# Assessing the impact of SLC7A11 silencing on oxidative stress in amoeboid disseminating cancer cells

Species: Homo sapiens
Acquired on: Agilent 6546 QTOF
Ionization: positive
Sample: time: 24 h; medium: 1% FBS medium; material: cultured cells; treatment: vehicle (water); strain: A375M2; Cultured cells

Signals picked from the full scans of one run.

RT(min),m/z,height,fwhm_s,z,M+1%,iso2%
2.98,694.802,2.2e4,4,-,-,-
2.98,626.815,2.1e4,4,-,-,-
2.98,762.789,2.1e4,4,-,-,-
2.98,906.822,2.0e4,4,1,15,-
2.98,558.828,2.0e4,4,-,-,-
2.98,830.777,1.6e4,4,-,-,-
2.98,898.764,1.6e4,4,-,-,-
2.98,974.807,1.4e4,4,-,-,-
2.98,966.749,1.2e4,4,-,-,-
2.98,446.886,9.4e3,5,-,-,-
2.98,710.775,9.2e3,4,-,-,-
2.98,1042.796,9.2e3,4,-,-,-
2.98,786.821,8.3e3,4,-,-,-
2.98,846.744,7.8e3,4,-,-,-
2.98,718.833,7.7e3,4,-,-,-
2.98,914.734,7.6e3,4,-,-,-
2.98,778.761,7.4e3,4,-,-,-
2.98,854.809,7.2e3,4,-,-,-
2.98,294.938,7.2e3,4,-,-,-
2.98,370.842,6.9e3,7,-,-,-
2.98,922.795,6.3e3,5,-,-,-
2.98,378.899,6.3e3,5,-,-,-
2.98,438.828,6.2e3,4,-,-,-
2.98,302.853,6.2e3,4,-,-,-
2.98,280.872,6.0e3,5,-,-,-
2.98,650.846,5.8e3,5,-,-,-
2.98,106.950,5.8e3,6,-,-,-
2.98,514.873,5.7e3,5,-,-,-
2.98,1110.780,5.6e3,4,-,-,-
3.02,322.886,3.4e4,4,-,-,-
3.02,526.847,2.0e4,4,-,-,-
3.02,202.885,7.2e3,5,-,-,-
3.04,288.859,1.7e4,4,-,-,-
3.04,328.851,1.6e4,4,-,-,-
3.04,306.870,1.4e4,3,-,-,-
3.04,180.903,1.0e4,5,-,-,-
3.04,464.825,7.8e3,3,-,-,-
3.05,244.870,6.5e3,5,-,-,-
3.19,367.138,3.4e4,4,-,-,-
3.19,206.054,3.2e4,5,-,-,-
3.19,146.981,1.1e4,7,-,-,-
3.19,180.903,8.0e3,7,-,-,-
3.20,463.156,8.0e3,4,-,-,-
3.20,207.013,6.9e3,6,-,-,-
3.22,199.036,9.2e3,7,-,-,-
3.22,794.293,8.6e3,4,-,-,-
3.24,338.049,1.1e4,5,-,-,-
3.24,240.099,8.0e3,8,1,18,-
3.24,553.167,7.5e3,5,-,-,-
3.24,448.142,6.8e3,4,-,-,-
3.25,164.029,2.1e4,5,-,-,-
3.25,400.049,1.1e4,7,-,-,-
3.27,471.107,8.4e3,4,-,-,-
3.29,169.058,1.2e4,10,1,10,-
3.29,449.125,9.3e3,5,-,-,-
3.29,546.962,7.6e3,6,1,23,-
3.30,405.022,3.5e4,5,1,13,-
3.30,383.040,3.1e4,5,1,14,-
3.30,333.964,3.0e4,6,1,11,-
3.30,102.054,2.9e4,5,-,-,-
3.30,142.947,2.2e4,10,-,-,-
3.30,524.980,1.9e4,5,1,11,-
3.30,130.049,1.5e4,11,-,-,-
3.30,355.946,1.4e4,8,1,10,-
3.30,596.037,1.4e4,4,-,-,-
3.30,574.056,1.3e4,4,-,-,-
3.30,186.015,1.2e4,5,-,-,-
3.30,502.999,9.5e3,5,-,-,-
3.30,311.982,9.4e3,5,-,-,-
3.30,174.997,7.3e3,6,-,-,-
3.30,715.996,7.2e3,5,-,-,-
3.30,361.058,7.1e3,4,-,-,-
3.30,453.922,6.8e3,7,-,-,-
3.30,787.054,6.6e3,4,-,-,-
3.30,399.012,6.0e3,5,-,-,-
3.30,644.938,5.9e3,5,-,-,-
3.30,694.014,5.8e3,4,-,-,-
3.30,420.996,5.8e3,5,-,-,-
3.30,284.106,5.8e3,7,-,-,-
3.30,262.905,5.7e3,9,-,-,-
3.32,212.042,2.0e4,5,-,-,-
3.32,234.024,8.2e3,5,-,-,-
3.32,229.979,7.9e3,7,-,-,-
3.34,399.143,2.1e4,6,1,26,-
3.34,136.048,1.7e4,6,-,-,-
3.34,250.093,1.4e4,6,-,-,-
3.34,271.964,1.0e4,8,-,-,-
3.34,140.068,9.4e3,5,-,-,-
3.34,136.061,6.7e3,6,-,-,-
3.34,237.995,6.4e3,5,-,-,-
3.34,123.979,6.3e3,5,-,-,-
3.35,611.024,1.8e4,6,1,30,8
3.35,633.006,1.6e4,6,-,-,-
3.35,112.111,7.1e3,7,-,-,-
3.37,589.043,9.2e3,7,1,22,-
3.39,448.972,7.7e3,14,-,-,-
3.40,108.044,7.5e3,9,-,-,-
3.42,119.060,1.6e4,8,-,-,-
3.42,125.047,1.1e4,8,1,14,-
3.42,109.076,6.0e3,7,-,-,-
3.44,110.060,8.3e3,10,-,-,-
3.44,112.050,6.8e3,7,-,-,-
3.47,250.092,1.1e4,5,-,-,-
3.47,370.049,1.0e4,7,-,-,-
3.47,474.034,8.9e3,6,1,19,-
3.47,310.113,8.6e3,6,-,-,-
3.47,121.028,6.8e3,6,-,-,-
3.49,274.091,3.3e4,6,1,20,-
3.49,292.101,2.7e4,6,1,12,-
3.49,793.989,7.5e3,8,1,32,-
3.49,244.078,6.1e3,7,-,-,-
3.49,336.065,6.0e3,5,-,-,-
3.50,204.086,3.2e4,6,1,11,-
3.50,674.032,2.8e4,6,1,22,-
3.50,166.062,2.7e4,6,-,-,-
3.50,608.086,1.6e4,6,1,21,-
3.50,138.054,1.1e4,7,-,-,-
3.50,144.065,8.1e3,6,-,-,-
3.50,668.019,7.7e3,7,-,-,-
3.50,828.012,7.5e3,8,1,28,-
3.50,256.080,6.0e3,7,-,-,-
3.52,129.065,1.5e4,5,-,-,-
3.52,646.035,9.2e3,6,-,-,-
3.52,365.104,8.7e3,11,1,22,-
3.52,849.994,7.1e3,7,1,22,-
3.52,806.028,6.6e3,6,-,-,-
3.55,118.920,2.2e4,8,-,-,-
3.55,220.934,1.9e4,7,-,-,-
3.55,242.916,1.6e4,17,-,-,-
3.55,214.917,1.6e4,7,-,-,-
3.55,136.931,1.1e4,12,-,-,-
3.55,113.029,1.1e4,5,-,-,-
3.55,196.907,1.0e4,6,-,-,-
3.55,202.923,9.0e3,7,-,-,-
3.55,236.899,6.5e3,5,-,-,-
3.55,264.898,6.0e3,5,-,-,-
3.55,102.942,5.8e3,5,-,-,-
3.57,198.952,1.6e4,8,-,-,-
3.57,154.058,1.1e4,4,-,-,-
3.57,136.048,9.2e3,5,-,-,-
3.57,1054.339,8.0e3,6,1,33,-
3.59,595.929,1.1e4,5,-,-,-
3.59,115.050,1.0e4,9,-,-,-
3.59,589.916,9.6e3,6,-,-,-
3.59,528.937,9.5e3,6,-,-,-
3.59,133.073,8.7e3,9,-,-,-
3.59,506.956,8.3e3,7,-,-,-
3.59,892.286,7.4e3,7,1,43,-
3.59,771.888,7.2e3,4,-,-,-
3.60,573.947,3.6e4,5,1,11,-
3.60,1058.957,2.9e4,5,1,39,15
3.60,567.932,2.3e4,12,1,17,16
3.60,727.927,2.1e4,6,1,18,-
3.60,1080.939,1.6e4,5,1,31,-
3.60,705.945,1.6e4,6,1,20,16
3.60,280.898,1.5e4,8,-,-,-
3.60,749.910,1.3e4,5,-,-,-
3.60,1074.924,1.2e4,7,1,26,37
3.60,216.897,1.1e4,10,-,-,-
3.60,661.050,8.9e3,5,-,-,-
3.60,721.910,7.4e3,5,-,-,-
3.60,1234.922,6.7e3,4,-,-,-
3.60,1096.907,6.2e3,4,-,-,-
3.60,1102.919,6.2e3,6,-,-,-
3.60,302.880,6.2e3,10,-,-,-
3.62,1036.976,3.2e4,6,1,30,13
3.62,1014.994,1.7e4,6,-,-,-
3.62,1052.943,1.2e4,7,-,-,-
3.62,707.921,1.1e4,7,-,-,-
3.62,410.025,1.1e4,7,-,-,-
3.62,376.917,1.0e4,9,-,-,-
3.62,639.069,9.6e3,4,-,-,-
3.62,394.929,8.8e3,8,-,-,-
3.62,416.912,7.1e3,5,-,-,-
3.62,1052.960,6.7e3,8,-,-,-
3.64,335.094,2.1e4,7,-,-,-
3.64,250.093,1.6e4,8,-,-,-
3.64,957.010,1.2e4,5,1,35,-
3.64,568.183,1.0e4,7,1,35,-
3.64,376.919,9.4e3,11,-,-,-
3.64,935.027,6.7e3,4,-,-,-
3.64,831.049,6.4e3,4,-,-,-
3.65,346.040,2.0e4,7,1,13,-
3.65,119.035,1.8e4,8,-,-,-
3.65,324.058,1.5e4,5,-,-,-
3.65,198.088,1.5e4,4,-,-,-
3.65,444.030,1.2e4,5,-,-,-
3.65,399.143,1.1e4,7,-,-,-
3.65,549.970,1.1e4,6,-,-,-
3.65,330.058,1.0e4,8,-,-,-
3.65,835.263,1.0e4,4,-,-,-
3.65,1171.107,9.6e3,4,-,-,-
3.65,1193.087,8.7e3,4,-,-,-
3.65,778.205,7.7e3,6,-,-,-
3.65,148.060,7.7e3,7,-,-,-
3.65,141.065,7.5e3,5,-,-,-
3.65,116.070,7.2e3,8,-,-,-
3.65,744.081,6.7e3,4,-,-,-
3.65,167.092,5.9e3,8,-,-,-
3.65,314.963,5.9e3,5,-,-,-
